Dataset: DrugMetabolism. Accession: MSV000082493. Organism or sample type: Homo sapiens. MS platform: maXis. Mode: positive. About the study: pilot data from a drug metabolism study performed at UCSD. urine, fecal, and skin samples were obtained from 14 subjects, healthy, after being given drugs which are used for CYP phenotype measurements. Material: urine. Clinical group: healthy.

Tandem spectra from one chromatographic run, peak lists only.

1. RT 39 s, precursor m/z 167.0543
103.0496;1
110.0303;3
120.0772;28
121.0804;4
131.0467;1
149.0577;1
167.0542;100

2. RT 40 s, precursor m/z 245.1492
86.0543;7
86.0917;41
114.0547;2
118.0817;3
128.0756;3
132.0626;100
133.0671;8
167.0829;3
184.0862;2
198.1274;2
229.0629;2
230.1065;3
245.1493;97

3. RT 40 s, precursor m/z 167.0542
110.0307;3
120.0773;32
121.0814;6
131.0471;1
149.0558;1
167.0542;100

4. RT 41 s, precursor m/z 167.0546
110.0313;3
120.0773;29
121.0806;4
131.0437;2
149.0578;3
167.0543;100

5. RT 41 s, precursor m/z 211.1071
83.9328;2
86.0547;4
105.0303;2
125.9815;2
147.0287;2
147.0618;3
164.0569;2
165.0671;12
167.0786;2
175.0953;2
181.9484;3
185.0995;2
195.1189;2
211.1063;100

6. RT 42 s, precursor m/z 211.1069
86.0538;2
129.0072;2
129.9905;2
133.0726;3
137.0789;3
148.0918;2
164.0895;3
165.0639;8
170.0780;5
170.9893;2
175.0231;3
185.0971;9
196.9802;4
211.1078;100

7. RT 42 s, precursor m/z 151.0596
108.0743;4
110.0343;5
115.0339;5
123.0405;4
124.0745;3
128.0115;4
135.0776;3
151.0581;100

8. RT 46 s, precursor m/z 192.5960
86.0704;21
86.0901;62
101.0129;29
110.0661;100
111.0715;28
132.0969;58
139.0633;32
156.0768;62
164.0462;20
164.0812;18
166.0505;22
170.0915;19
181.1005;18
188.9245;18

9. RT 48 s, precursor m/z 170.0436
94.0231;24
95.0090;100
95.0813;12
97.0663;7
124.0359;89
124.0827;8
126.0247;7
126.0476;6
126.0992;6
151.0692;5
152.0348;51
152.0648;7
152.0977;5
170.0466;78

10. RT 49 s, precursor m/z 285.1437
84.0750;2
112.0472;20
114.0463;3
154.0598;100
180.0726;7
180.1002;39
181.1035;9
182.1042;6
225.1246;16
227.1001;9
243.1325;6
267.1337;3
283.1360;3
285.1439;35

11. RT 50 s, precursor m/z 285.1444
112.0482;33
116.0656;8
128.0641;12
130.0841;10
154.0581;100
155.0615;15
169.0293;6
180.0986;88
181.0962;22
225.1198;16
227.1026;73
243.1336;20
283.1237;13
285.1432;42

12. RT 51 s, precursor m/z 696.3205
191.0809;2
209.0952;3
227.1012;100
228.1049;11
229.1078;3
249.0863;10
453.1986;100
454.2001;20
455.2061;3
475.1843;4

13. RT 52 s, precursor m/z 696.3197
181.0925;3
208.1043;5
227.1015;100
228.1062;18
249.0834;7
369.0281;4
375.2292;3
453.1974;90
454.2009;25
455.1919;2
468.1819;2
475.1806;7

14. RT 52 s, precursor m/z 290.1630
85.0234;16
111.0404;9
129.0510;6
137.0553;4
145.1069;4
213.0770;15
217.7786;3
228.1014;5
231.0860;9
243.1401;3
249.0740;3
276.0515;3
288.1227;6
290.1598;100

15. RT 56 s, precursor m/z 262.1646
85.0217;8
86.0261;1
101.0550;11
114.0355;1
119.0623;4
128.0454;1
144.0848;2
144.1008;3
152.0694;2
183.0413;2
203.0890;12
204.0900;3
217.0622;3
262.1640;100

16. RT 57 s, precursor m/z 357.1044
138.0617;3
181.0699;100
182.0755;5
193.0688;2
223.0810;13
224.0853;5
247.0784;7
248.0878;3
321.0854;6
339.0967;5
357.1032;20

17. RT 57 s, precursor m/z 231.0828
85.0229;12
144.0999;3
151.0350;3
152.1029;2
153.0521;2
155.9718;2
173.0805;8
179.0101;4
183.0134;2
188.1248;3
197.0721;4
210.0340;3
215.1367;2
231.0831;100

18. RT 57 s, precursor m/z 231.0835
85.0218;11
140.0687;2
144.0936;2
144.9911;2
152.0539;2
160.0307;4
166.0328;2
173.0763;6
174.0800;4
187.1202;2
188.0597;3
221.9042;2
231.0835;100

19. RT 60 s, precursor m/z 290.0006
85.0173;60
99.0389;72
101.0531;92
127.0337;89
128.1048;47
129.0523;100
130.0341;51
149.9676;60
169.0346;49
214.0831;70
230.0751;64
231.0805;81
236.2207;70
288.1488;68

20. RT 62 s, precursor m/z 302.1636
85.0198;5
86.0905;5
129.0529;28
137.0573;7
141.0150;8
148.0021;4
154.9412;5
172.0813;4
197.0803;13
243.0860;17
244.0917;5
255.0449;6
284.0259;6
302.1605;100

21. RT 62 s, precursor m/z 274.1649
102.0843;7
130.0749;7
131.0672;7
132.0936;17
164.0348;6
165.0739;9
215.0887;6
222.0203;7
226.8938;9
245.0298;7
257.1462;21
259.1145;7
268.9808;9
274.1666;100

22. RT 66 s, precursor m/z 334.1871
105.0297;7
125.0511;7
145.0442;11
148.9865;8
149.0578;100
155.0697;8
156.0748;7
175.0709;8
199.0225;14
200.0271;9
239.0918;12
259.0539;8
319.2855;11
334.1848;92

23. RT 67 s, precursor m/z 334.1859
105.0378;6
137.0541;14
145.0490;5
149.0573;89
149.1393;6
151.0611;5
157.0471;10
175.0786;6
190.0515;5
199.0248;9
243.9806;5
269.1440;5
316.1517;11
334.1882;100

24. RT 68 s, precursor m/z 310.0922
113.0135;14
117.0878;6
129.0466;5
134.0566;100
135.0606;23
158.0624;6
159.0645;7
163.0555;6
176.0724;6
228.0680;6
230.0729;7
274.0738;19
291.0209;7
292.0884;8

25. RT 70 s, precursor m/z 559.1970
166.0738;3
170.0937;6
218.1000;3
247.1319;4
293.1284;3
400.1192;3
442.1995;4
456.9758;3
514.1731;5
515.2070;100
516.2093;30
517.2104;13
557.2594;3
559.2050;5

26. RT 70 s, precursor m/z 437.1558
136.0667;8
159.0156;6
171.0088;10
186.0785;9
204.0843;30
261.1217;100
262.1307;35
265.0202;6
304.1372;8
315.0075;9
342.0958;8
342.1372;6
345.8292;6
384.8647;6

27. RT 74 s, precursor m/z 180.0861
120.9676;5
121.0250;20
156.0273;8
160.9565;3
161.0599;4
168.0151;4
173.0224;3
180.0863;100

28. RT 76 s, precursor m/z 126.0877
84.9554;6
98.0525;7
99.0400;5
126.0871;100

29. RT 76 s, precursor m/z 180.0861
110.0338;5
119.0706;6
121.0261;9
155.0090;8
168.0213;10
180.0876;100

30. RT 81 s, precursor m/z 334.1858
114.0618;6
119.0486;6
137.0557;11
143.0129;6
144.0942;5
149.0568;51
152.0860;5
197.0090;4
213.1111;6
257.1038;11
295.0956;5
315.1158;7
319.1477;6
334.1855;100
